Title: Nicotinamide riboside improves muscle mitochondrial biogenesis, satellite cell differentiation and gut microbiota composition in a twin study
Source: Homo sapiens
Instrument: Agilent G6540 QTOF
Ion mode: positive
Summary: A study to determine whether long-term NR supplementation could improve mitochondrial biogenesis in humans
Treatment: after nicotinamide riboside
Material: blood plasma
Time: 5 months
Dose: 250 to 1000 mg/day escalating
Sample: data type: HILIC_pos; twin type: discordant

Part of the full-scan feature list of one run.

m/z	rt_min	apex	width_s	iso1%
143.118	9.18	6.0e2	8	-
139.050	9.18	5.2e2	16	-
350.326	9.19	6.6e2	7	-
419.314	9.19	6.0e2	15	-
142.097	9.19	5.9e2	10	-
284.293	9.19	5.1e2	9	-
171.149	9.20	4.0e2	12	-
235.000	9.21	1.1e3	13	-
271.913	9.22	5.5e2	3	-
226.180	9.24	4.6e2	13	-
556.439	9.24	3.9e2	8	-
111.056	9.25	4.1e2	9	-
422.331	9.25	3.9e2	2	-
924.015	9.26	4.3e2	20	-
372.343	9.26	4.3e2	6	-
237.232	9.27	6.2e2	5	-
394.164	9.28	1.1e3	20	-
255.943	9.28	4.7e2	14	-
584.471	9.28	4.5e2	37	-
168.123	9.29	7.9e2	21	-
244.191	9.30	1.2e3	9	-
123.084	9.31	6.8e2	13	-
218.983	9.31	5.0e2	20	-
157.133	9.31	4.2e2	15	-
177.957	9.32	4.9e2	6	-
322.287	9.32	4.0e2	12	-
137.070	9.33	6.0e2	19	-
325.199	9.33	4.3e2	9	-
157.170	9.33	3.8e2	14	-
279.160	9.35	7.1e2	12	-
114.066	9.35	4.5e2	6	-
212.146	9.35	4.3e2	15	-
538.538	9.35	4.3e2	17	-
226.157	9.36	4.5e2	4	-
208.134	9.37	7.0e2	10	-
123.088	9.38	5.3e2	4	-
211.001	9.38	4.3e2	12	-
527.439	9.38	4.0e2	5	-
350.327	9.39	6.6e2	8	-
600.468	9.40	3.9e2	18	-
336.323	9.41	6.4e2	21	-
237.232	9.41	5.6e2	12	-
780.645	9.41	4.4e2	5	-
222.111	9.42	8.6e2	6	-
428.339	9.43	5.4e2	7	-
103.050	9.43	5.1e2	23	-
312.362	9.44	1.4e3	13	-
145.984	9.45	5.0e2	11	-
124.039	9.46	4.8e2	9	-
556.442	9.46	4.7e2	18	-
229.198	9.47	5.7e2	7	-
123.055	9.47	5.2e2	15	-
369.382	9.47	4.3e2	15	-
273.254	9.48	4.3e2	6	-
675.677	9.49	4.1e2	75	-
428.336	9.49	4.1e2	15	-
203.063	9.49	3.9e2	9	-
111.055	9.51	4.4e2	33	-
226.157	9.52	5.8e2	5	-
165.112	9.52	5.3e2	10	-
395.354	9.52	3.8e2	7	-
658.511	9.52	3.8e2	10	-
271.917	9.53	6.0e2	16	-
122.054	9.54	1.1e3	24	-
212.148	9.55	4.3e2	4	-
174.955	9.58	5.2e2	5	-
439.381	9.58	4.4e2	8	-
227.175	9.59	6.0e2	9	-
239.082	9.59	5.0e2	7	-
157.170	9.59	4.8e2	4	-
177.957	9.59	4.2e2	7	-
266.222	9.61	4.2e2	12	-
123.085	9.62	7.3e2	24	-
153.137	9.62	4.6e2	3	-
235.000	9.63	9.1e2	11	-
325.200	9.63	5.0e2	12	-
244.193	9.64	6.9e2	4	-
358.368	9.64	4.8e2	43	-
226.160	9.65	5.4e2	12	-
226.179	9.65	5.1e2	3	-
271.916	9.65	4.5e2	7	-
90.935	9.65	3.9e2	7	-
225.131	9.66	6.1e2	7	-
195.150	9.66	4.0e2	4	-
382.379	9.68	9.5e2	43	-
614.483	9.68	5.3e2	32	-
419.313	9.68	5.1e2	8	-
239.080	9.71	4.1e2	9	-
123.083	9.73	5.4e2	9	-
212.148	9.73	5.3e2	9	-
227.177	9.73	4.1e2	6	-
422.327	9.73	4.0e2	7	-
129.101	9.74	6.4e2	6	-
380.336	9.74	4.5e2	10	-
116.070	9.77	4.3e2	5	-
145.076	9.78	6.4e2	4	-
137.071	9.78	5.7e2	10	-
565.563	9.78	4.1e2	8	-
222.113	9.79	1.1e3	9	-
272.233	9.80	4.4e2	7	-
